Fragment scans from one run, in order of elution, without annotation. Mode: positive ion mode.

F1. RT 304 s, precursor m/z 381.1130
mass:
379.2578 376.9579 365.2784 363.3168 362.2643 361.9541 361.0546 360.0166 359.2551 337.9646 329.1896 319.1897 313.2090 296.1018 294.1314 281.1357 271.1186 267.0643 253.0758 250.0994 250.0428 224.1692 223.1050 203.1305 169.1562 161.0447 152.0986 149.0811 146.0963 95.0880
relative abundance:
61.4 56.0 54.7 77.4 74.7 94.7 29.3 53.3 66.7 62.7 49.3 73.3 81.4 76.0 50.7 9.3 88.0 90.7 44.0 52.0 78.7 62.7 100.0 77.4 54.7 48.0 73.3 64.0 85.4 72.0

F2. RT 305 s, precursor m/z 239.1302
mass:
239.1323 235.0817 229.7542 229.0767 217.0684 217.0098 216.0621 215.0260 195.0445 193.1613 177.1309 167.9638 164.0791 163.0780 141.9927 141.0928 135.0632 133.0860 127.1142 127.0851 120.9207 117.0922 105.0348 104.9231
relative abundance:
30.4 15.5 12.8 17.9 13.4 11.5 17.6 14.3 21.3 7.9 13.7 6.1 19.8 100.0 20.1 20.1 18.5 12.2 13.7 16.7 17.0 21.0 52.9 10.0

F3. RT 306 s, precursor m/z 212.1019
mass:
205.0359 197.0150 195.1834 195.1417 177.0938 175.0680 171.1034 169.1226 166.1217 165.0602 163.0411 150.0875 150.0641 149.0615 143.1558 139.0754 135.1256 125.0896 110.1024 106.0392 105.0355 95.9719 95.0860 94.0171 81.0374 80.9605
relative abundance:
3.4 3.4 3.8 3.3 3.7 3.8 3.5 3.6 2.9 5.6 2.5 3.4 12.7 100.0 3.7 2.8 2.6 4.2 3.3 3.1 32.2 5.4 3.6 2.9 3.3 2.3

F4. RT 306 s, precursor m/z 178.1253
mass:
178.1229 172.1294 160.9916 160.0774 158.9677 149.0263 136.0770 135.0540 125.0829 119.0473 87.9559
relative abundance:
100.0 12.0 12.3 18.4 17.4 16.8 8.2 15.5 1.9 19.9 7.6

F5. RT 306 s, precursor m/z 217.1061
mass:
217.1069 215.0235 211.0800 207.0675 204.0556 201.0280 199.1385 199.0038 197.0109 195.2139 195.0459 194.9835 194.8086 193.2304 187.7952 185.1729 183.9981 183.1577 179.0036 176.9854 171.0982 166.1038 160.9930 158.1616 156.1109 155.1091 106.0398 105.0357 98.9706
relative abundance:
80.3 24.9 2.6 25.3 38.2 20.6 26.2 27.9 25.8 13.3 41.2 22.7 18.0 17.6 13.7 16.3 28.3 10.7 29.2 15.9 19.3 18.5 40.3 23.6 12.9 19.7 25.8 100.0 23.2

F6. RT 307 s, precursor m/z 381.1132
mass:
381.1158 378.9786 372.6933 358.0161 340.0724 339.2298 307.9747 304.1077 301.2580 295.0215 285.0721 256.0759 250.0802 248.8620 215.0550 181.0807 149.0591
relative abundance:
100.0 9.3 4.7 18.6 24.8 34.1 49.6 11.6 44.2 18.6 25.6 29.5 34.9 29.5 34.9 41.1 49.6

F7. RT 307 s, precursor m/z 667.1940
mass:
655.5870 611.8817 602.1161 600.9948 547.0632 528.9937 475.1102 474.0232 463.2437 459.2435 455.1970 454.1882 451.1853 424.9066 406.0304 401.1384 373.1309 370.9837 365.1260 361.2014 357.2342 355.2920 354.0803 353.0801 352.2211 351.2555 351.2111 337.1069 335.1889 334.9451 265.1378 240.1281 202.1285 183.1038 163.0207 160.9915
relative abundance:
20.5 26.9 20.1 19.2 31.1 23.7 28.8 20.5 23.3 23.7 22.4 20.1 26.0 21.9 20.5 22.8 30.1 35.2 23.3 21.0 20.5 25.6 46.1 100.0 19.2 18.7 26.9 42.9 19.2 31.1 27.4 22.8 18.7 22.8 26.5 25.1

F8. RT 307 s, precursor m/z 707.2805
mass:
671.0791 626.3440 622.9408 604.0298 578.6005 539.0031 510.8054 497.1457 497.0172 487.1618 473.8761 461.2564 453.1974 445.5450 411.0465 410.1786 409.0574 407.1808 392.0336 366.1459 365.1361 364.7576 360.9786 341.1326 337.1113 336.1868 321.1029 320.2485 306.9464 278.0111 270.0186 244.7460 243.1006 237.1329 192.0273 156.0959
relative abundance:
13.4 11.4 12.4 10.9 12.2 12.7 15.9 12.2 16.7 12.7 11.7 11.4 11.2 15.9 13.4 11.2 23.4 10.7 12.7 33.1 100.0 16.7 10.7 11.2 18.9 10.9 10.4 11.9 10.7 11.2 14.7 11.4 13.4 13.9 16.7 11.2

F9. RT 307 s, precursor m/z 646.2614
mass:
628.3306 611.2673 462.1192 405.0016 393.1601 372.2636 369.2321 365.1503 361.1863 358.9646 340.7142 337.1042 335.2216 333.1602 332.1459 331.2120 329.0486 325.7359 320.0458 316.1235 315.1240 301.1372 291.0436 284.9747 267.1127 266.8496 224.0053 219.0378 196.0340 179.0035 175.1547 159.0653 150.0643 149.0616 105.0350 97.1066
relative abundance:
9.6 9.4 9.6 9.4 9.6 11.6 9.4 11.6 11.9 11.6 11.4 100.0 12.5 16.8 13.6 13.9 12.3 11.2 13.2 11.6 20.1 10.3 13.4 11.6 9.4 11.4 10.1 11.6 11.2 11.9 9.8 10.1 14.1 61.8 15.9 9.2

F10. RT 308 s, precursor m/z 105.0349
mass:
105.0363 103.5248 90.0205 84.7913 81.5159
relative abundance:
100.0 7.2 27.5 14.4 27.9

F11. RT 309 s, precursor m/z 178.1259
mass:
178.1231 162.0426 159.1005 155.0125 149.0591 149.0244 135.0978 135.0817 119.0546 118.0892 91.0589
relative abundance:
100.0 17.4 11.5 16.1 15.5 28.6 4.7 14.6 14.0 3.7 21.1

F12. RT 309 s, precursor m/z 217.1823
mass:
215.0114 212.1586 204.0627 201.1097 197.0066 195.1528 195.0525 194.8419 189.0858 182.9721 182.1637 181.1241 179.0275 179.0055 174.9917 173.0486 167.8015 164.0936 160.9921 155.0694 109.0619 106.0398 105.0338
relative abundance:
18.4 11.0 23.9 10.3 16.2 11.4 22.4 21.0 31.2 19.1 23.2 28.3 20.6 46.3 20.6 12.5 2.2 18.4 18.0 15.4 22.4 22.1 100.0

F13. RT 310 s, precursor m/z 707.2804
mass:
704.1606 673.0470 670.2239 543.3077 494.1757 413.0619 409.0517 407.0621 393.0927 391.0539 390.0560 373.0844 366.1390 365.2016 365.1402 365.0915 354.9232 353.1952 344.1643 337.1072 331.0309 284.9611 281.0718 279.1488 253.0247 249.0468 248.0346 243.8324 234.0827 209.0858 207.1387 204.0178 189.1266 160.9914 130.1122 117.8623
relative abundance:
9.1 8.9 7.8 7.8 8.9 7.0 7.3 7.3 8.0 9.9 9.9 9.4 16.8 8.9 100.0 7.0 10.5 8.0 8.1 18.7 6.7 6.7 11.2 7.7 8.1 8.0 7.0 7.2 10.5 6.7 7.2 8.3 10.2 18.4 6.7 9.3

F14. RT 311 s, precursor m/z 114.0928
mass:
114.0924 114.0309 113.0589
relative abundance:
100.0 5.6 28.2

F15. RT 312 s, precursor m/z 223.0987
mass:
215.0256 207.1043 202.0096 195.0053 188.1246 178.0577 177.0867 177.0591 165.0547 164.0883 161.1326 149.0492 149.0267 119.0479 107.0903 98.0215 88.8997
relative abundance:
57.6 33.1 32.4 41.1 51.0 19.9 29.2 100.0 28.5 33.8 31.8 49.7 55.6 24.5 30.5 8.6 4.0

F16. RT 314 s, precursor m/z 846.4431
mass:
809.0090 695.4063 675.9030 667.0997 638.1102 549.2183 469.1241 437.1919 435.2423 433.2461 432.2356 416.2177 415.2105 412.2590 409.0484 407.0527 397.1910 389.0954 365.1452 355.1186 343.1257 295.1094 282.1440 261.1492 255.1353 234.1257 215.1397 173.0983 148.0706 135.0851 133.0677 120.0849 119.0876 111.0431 103.0561 90.0092
relative abundance:
9.3 13.2 9.5 8.8 8.5 9.0 8.2 60.8 10.3 13.2 39.3 17.3 100.0 10.9 8.5 10.6 8.6 9.6 9.9 10.1 8.5 8.3 10.6 8.8 10.1 9.6 9.5 8.2 7.8 24.1 8.2 8.2 22.5 11.7 9.8 8.6

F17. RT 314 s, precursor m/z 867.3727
mass:
805.0447 705.0218 657.2325 655.1804 643.1365 621.0673 607.1414 554.0319 550.1877 512.1320 466.2009 456.1690 455.1755 455.1167 454.2435 454.1700 453.1687 452.8338 439.1945 438.1958 437.1988 431.8477 431.2200 424.9397 417.0800 394.9361 391.2471 337.1390 291.1659 278.3097 273.0914 249.1602 152.0813 146.0673 143.0820 120.0893
relative abundance:
8.0 9.6 11.7 9.0 9.8 9.0 9.2 9.6 8.6 8.0 8.4 10.0 15.3 12.6 15.9 12.3 100.0 8.0 9.0 8.2 10.7 14.2 8.8 10.9 8.8 11.1 8.8 8.6 10.5 8.2 9.8 10.0 8.4 10.0 8.6 11.1

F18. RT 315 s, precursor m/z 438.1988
mass:
438.1944 423.2081 414.1691 411.1619 409.1570 391.1522 388.0531 382.1044 374.1494 372.0797 367.1498 361.7573 350.3771 334.1039 331.2195 311.0735 297.1253 292.0553 273.0125 268.1438 268.0168 267.1714 253.3002 251.0621 249.0535 248.1101 215.1864 206.0619 183.1819 175.0627 160.9952 127.0806 124.1132 119.0850 105.0351 97.0519
relative abundance:
100.0 21.1 18.2 17.8 20.7 22.7 17.4 17.8 19.0 19.4 23.6 30.6 18.6 25.2 16.9 16.9 23.1 20.3 19.0 17.4 16.9 25.6 16.5 24.4 24.4 19.0 24.4 18.2 30.6 19.8 23.1 21.5 22.7 23.1 22.7 23.6

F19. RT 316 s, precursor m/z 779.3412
mass:
761.9982 722.5902 655.2720 635.2614 631.3394 583.1668 570.8855 526.1406 483.1209 463.0687 445.0043 439.2016 438.1996 437.1949 415.2188 392.0103 391.0860 389.0837 365.2385 365.1333 341.0228 339.2044 337.1082 334.2182 310.9684 289.1512 282.1665 275.0810 267.0220 265.1446 249.1539 229.1730 177.0885 165.0704 153.0906 126.0630
relative abundance:
13.0 8.6 8.4 7.4 8.3 7.1 9.9 7.9 9.4 10.1 10.1 7.1 12.2 100.0 6.8 7.3 6.8 8.4 8.7 6.8 7.9 7.6 11.9 8.4 9.2 8.4 8.3 8.7 10.4 6.8 7.6 8.3 7.9 11.6 7.4 10.9

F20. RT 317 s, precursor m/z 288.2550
mass:
288.2553 272.2348 271.1732 270.2425 267.0188 259.1295 255.2307 247.0874 229.0708 228.2052 227.1973 194.1600 189.0504 183.1713 159.1006 150.1388 146.0554 121.1030 109.0973 109.0683 107.0782 106.0900 88.0781 75.8999
relative abundance:
100.0 19.8 35.3 32.9 30.9 27.1 20.8 12.1 26.6 26.1 24.6 18.8 25.6 30.4 23.7 25.6 26.6 28.0 26.6 39.6 31.4 16.4 27.5 30.0

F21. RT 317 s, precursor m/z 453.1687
mass:
453.1697 451.1478 449.7260 436.1547 432.7282 413.1193 412.1139 407.2334 397.2943 391.1569 387.9436 385.0595 381.6928 368.1295 344.2241 337.1100 328.0581 305.3747 276.1155 274.0187 267.1553 261.0209 251.1284 239.1468 234.0863 233.0776 179.0090 149.0690 110.8861
relative abundance:
100.0 17.8 19.7 3.9 8.6 22.4 25.0 23.0 11.8 27.6 28.3 15.8 40.1 32.2 25.0 24.3 23.0 13.8 32.9 30.3 29.6 34.2 29.6 26.3 36.8 20.4 37.5 30.3 3.9

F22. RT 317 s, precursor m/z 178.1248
mass:
178.1250 165.0577 155.9744 149.0592 149.0239 146.0530 142.0165 129.9765 119.0568
relative abundance:
100.0 52.1 41.9 41.0 50.4 53.9 14.5 8.5 65.8

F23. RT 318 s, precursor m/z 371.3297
mass:
371.3254 350.0054 339.2266 326.0235 298.1955 291.1967 285.0650 271.1241 270.8297 270.2759 269.9667 269.2678 268.2648 267.9748 252.1943 249.7695 244.2118 243.0576 237.2692 233.1080 227.0625 212.2051 212.1703 207.1735 198.0489 196.0677 195.0974 173.0801 172.8658 149.0627
relative abundance:
29.1 4.5 3.2 3.5 2.4 4.0 4.0 3.9 2.4 8.0 2.7 27.2 100.0 3.5 4.8 5.9 3.2 4.4 3.6 2.1 4.8 3.7 4.4 3.1 4.4 5.0 2.8 3.6 6.7 4.1

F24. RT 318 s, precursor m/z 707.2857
mass:
705.1595 651.2181 617.1010 607.3427 517.0610 499.3695 470.0506 451.2113 437.2100 419.2022 416.1593 415.0651 409.0668 408.0580 395.0589 391.1609 391.0509 390.0373 367.1501 366.1369 365.1365 358.9702 343.2070 339.0985 337.0971 324.9870 313.0965 307.1733 279.2990 270.9409 233.0807 215.0262 203.1022 193.1007 135.0864 93.0770
relative abundance:
9.7 8.2 11.3 10.6 9.9 7.8 8.7 10.6 9.9 9.0 12.9 9.7 8.5 13.4 8.7 8.3 9.0 9.9 9.6 17.0 100.0 9.7 10.8 10.4 8.3 10.8 8.9 10.3 7.8 11.7 9.9 11.8 10.3 9.6 9.4 9.9

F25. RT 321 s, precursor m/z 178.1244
mass:
178.1238 176.0608 160.1376 158.9600 149.0239 125.0650 123.1318 119.0508 109.1117 106.9115 91.0569
relative abundance:
100.0 28.4 22.1 18.7 11.4 18.0 21.4 20.1 18.0 20.4 21.4

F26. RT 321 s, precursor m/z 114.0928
mass:
114.0923 92.0002
relative abundance:
100.0 31.5

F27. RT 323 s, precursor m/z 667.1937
mass:
646.0125 614.2686 553.0911 534.5447 533.0933 530.0776 512.1359 504.5213 470.0497 463.0467 447.0146 441.9269 441.2293 437.1925 435.0919 430.0150 428.0098 412.0607 369.1556 357.1439 356.2879 355.2755 355.0703 354.0840 353.0805 352.1389 351.2082 351.1361 349.1647 337.1021 283.0182 251.1280 185.0050 181.0865 171.0486 163.0739
relative abundance:
18.1 21.2 18.1 19.5 19.9 20.8 18.6 20.3 16.8 17.7 21.2 27.0 33.6 20.8 29.2 18.6 24.3 21.2 25.2 21.7 19.9 17.3 18.6 78.3 100.0 30.5 36.7 20.8 23.0 37.6 17.3 25.2 25.7 20.8 20.8 22.6

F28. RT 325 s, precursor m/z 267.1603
mass:
267.1600 265.1413 263.0479 260.0966 249.1573 247.2310 245.2098 233.1655 232.0801 231.0637 230.1521 221.0727 220.9929 216.0737 209.1149 209.0747 206.1218 193.1226 185.1242 185.0539 171.1163 163.1147 160.9942 156.0463 153.8268 150.1070 148.1142 147.8071 139.0824 135.0840 123.0834 105.0331 101.0580
relative abundance:
100.0 26.0 27.4 38.2 21.1 27.0 28.9 8.3 22.5 16.7 17.2 27.9 15.2 25.5 32.8 7.4 28.9 27.9 6.9 25.0 11.3 34.3 18.6 28.4 2.9 27.4 13.7 18.1 33.8 33.8 25.0 28.4 23.5

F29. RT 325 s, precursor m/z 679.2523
mass:
578.6683 555.6149 535.2629 525.5620 378.2133 369.2938 367.2110 367.1418 366.1402 365.1381 365.0506 364.7961 363.1502 355.0364 344.9917 338.1106 337.1509 337.1082 321.7591 320.1281 305.7535 304.3300 258.0363 249.8669 243.0989 233.2325 225.7554 224.0919 199.1975 194.1047 164.0836 163.0768 162.1743 150.1023 144.9333 107.0885
relative abundance:
2.9 3.4 2.3 2.1 2.7 2.1 2.9 8.6 27.6 100.0 2.7 2.5 3.5 2.3 2.3 10.8 2.1 54.3 2.3 2.8 2.3 2.1 2.5 2.1 2.2 2.8 2.4 2.7 2.1 2.1 2.7 2.1 2.0 2.2 2.5 2.9

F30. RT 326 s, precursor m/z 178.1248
mass:
178.1220 172.0304 153.9379 150.0243 149.0230 122.0733 119.0547 105.0331 91.0514
relative abundance:
100.0 46.3 39.7 46.3 49.6 27.3 57.9 27.3 43.0

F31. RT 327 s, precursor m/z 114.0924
mass:
114.0902 97.0304 94.5034 91.0115
relative abundance:
100.0 50.8 55.1 72.0

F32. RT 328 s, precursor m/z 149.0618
mass:
149.0620 147.1288 129.9833 125.1363 124.0867 108.9043 105.0637 105.0354 101.9613 100.9861 97.9922 83.0867
relative abundance:
100.0 1.5 1.8 2.9 2.6 2.5 2.5 26.0 3.2 2.7 2.6 2.9

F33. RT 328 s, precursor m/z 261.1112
mass:
261.1128 259.2799 258.9535 245.1446 243.9478 242.1472 234.0802 215.0261 208.1388 207.1478 184.1033 183.0960 171.0541 166.2141 158.0717 149.1078 135.0772 131.0598 121.1022 111.0871
relative abundance:
100.0 10.1 8.5 28.9 3.9 11.3 19.1 13.4 11.9 20.1 18.0 11.1 7.7 15.0 14.2 20.1 17.0 14.4 9.3 15.2

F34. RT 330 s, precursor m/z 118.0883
mass:
118.0870 100.1131 100.0275
relative abundance:
100.0 17.7 22.3

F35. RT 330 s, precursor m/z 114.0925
mass:
114.0942 96.0811
relative abundance:
100.0 21.4

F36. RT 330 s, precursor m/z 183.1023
mass:
183.1028 181.1002 178.9877 177.9812 177.0119 171.0696 165.1292 165.0894 160.9766 159.9970 159.9709 159.0605 158.1517 156.1383 150.0608 144.0420 143.9967 142.9157 141.9595 140.9973 137.0946 135.9380 133.0288 132.9669 125.0593 123.0860 121.0410 115.0289 113.9649 109.0247 105.0352 103.0925 99.0478 97.0637 93.0712 83.0513
relative abundance:
100.0 27.5 15.0 33.4 14.6 12.9 20.6 57.5 20.6 17.4 36.6 22.3 14.3 18.1 14.3 18.8 20.2 18.8 35.9 18.1 15.3 13.9 22.6 12.5 32.4 17.4 20.2 18.5 22.3 18.1 20.6 23.0 25.4 20.9 21.6 25.8

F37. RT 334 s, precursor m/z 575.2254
mass:
573.1720 573.1319 541.1796 537.2371 517.0378 514.0544 453.1298 416.0534 397.1512 376.0357 369.3736 368.3047 366.1404 365.1385 357.1554 349.1129 349.0350 345.7301 345.0319 338.1088 337.1088 335.8517 323.0865 314.3813 311.2557 300.9890 290.0374 285.0721 262.1141 261.1092 234.0800 233.0822 212.1006 179.1418 149.0639 93.9515
relative abundance:
6.7 7.3 8.3 7.6 7.7 8.5 9.3 8.0 6.8 6.8 6.3 7.1 19.4 100.0 6.8 6.4 6.3 8.7 8.0 29.1 67.8 7.8 8.8 6.3 7.0 8.0 7.4 7.4 7.1 32.8 6.8 12.4 7.7 6.3 13.8 6.6

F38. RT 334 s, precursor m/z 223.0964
mass:
223.0957 215.8429 207.0331 193.1142 186.9896 182.9452 181.1295 177.0603 168.9726 168.0926 164.1165 149.0252 141.9595 128.8863
relative abundance:
100.0 27.4 41.8 45.2 44.5 18.5 37.7 65.8 40.4 34.9 30.1 22.6 32.9 4.1

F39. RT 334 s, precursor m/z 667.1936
mass:
665.1242 634.0741 586.2090 557.0067 552.4466 543.1694 536.1364 523.1306 520.6284 520.0299 482.2646 446.4603 425.1895 425.0788 383.0257 381.1334 373.1655 360.2010 357.1554 355.1859 355.1184 355.0882 354.0788 353.0786 352.1205 340.1128 337.3725 337.1047 324.9185 307.2357 286.9345 267.1518 261.1073 251.0148 233.0804 186.0204
relative abundance:
22.7 24.7 30.5 30.5 25.3 23.4 35.1 24.7 27.3 30.5 31.8 37.0 31.8 31.8 27.3 25.3 42.2 24.0 33.1 27.3 33.1 32.5 88.3 100.0 26.6 34.4 27.9 61.7 27.9 39.6 26.0 27.9 22.7 26.6 52.6 31.8

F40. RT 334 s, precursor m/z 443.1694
mass:
441.3298 441.2881 424.3373 422.3864 419.2302 419.1772 414.1701 409.0563 397.2305 391.1526 379.9274 365.1458 361.9726 359.2623 355.1296 343.1882 303.0964 303.0237 267.0771 265.0635 261.1427 261.1106 259.0396 251.0935 249.7534 243.0542 235.0969 234.9384 233.0803 215.0376 191.1799 177.1281 150.0680 132.1052 123.9737 86.0959
relative abundance:
10.6 11.2 10.0 15.4 17.5 15.4 12.1 11.8 17.2 13.0 19.9 17.2 10.3 9.7 10.9 23.0 18.1 11.8 10.6 16.3 17.2 13.3 17.5 16.6 18.4 13.3 14.5 10.3 100.0 15.4 21.1 13.0 17.2 32.3 20.8 13.0

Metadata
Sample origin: Homo sapiens
Mass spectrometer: maXis
Preparation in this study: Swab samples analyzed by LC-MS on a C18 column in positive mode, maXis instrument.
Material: surfboard swab
Method: C18 column, positive mode, maXis
Title: Surferbiome London
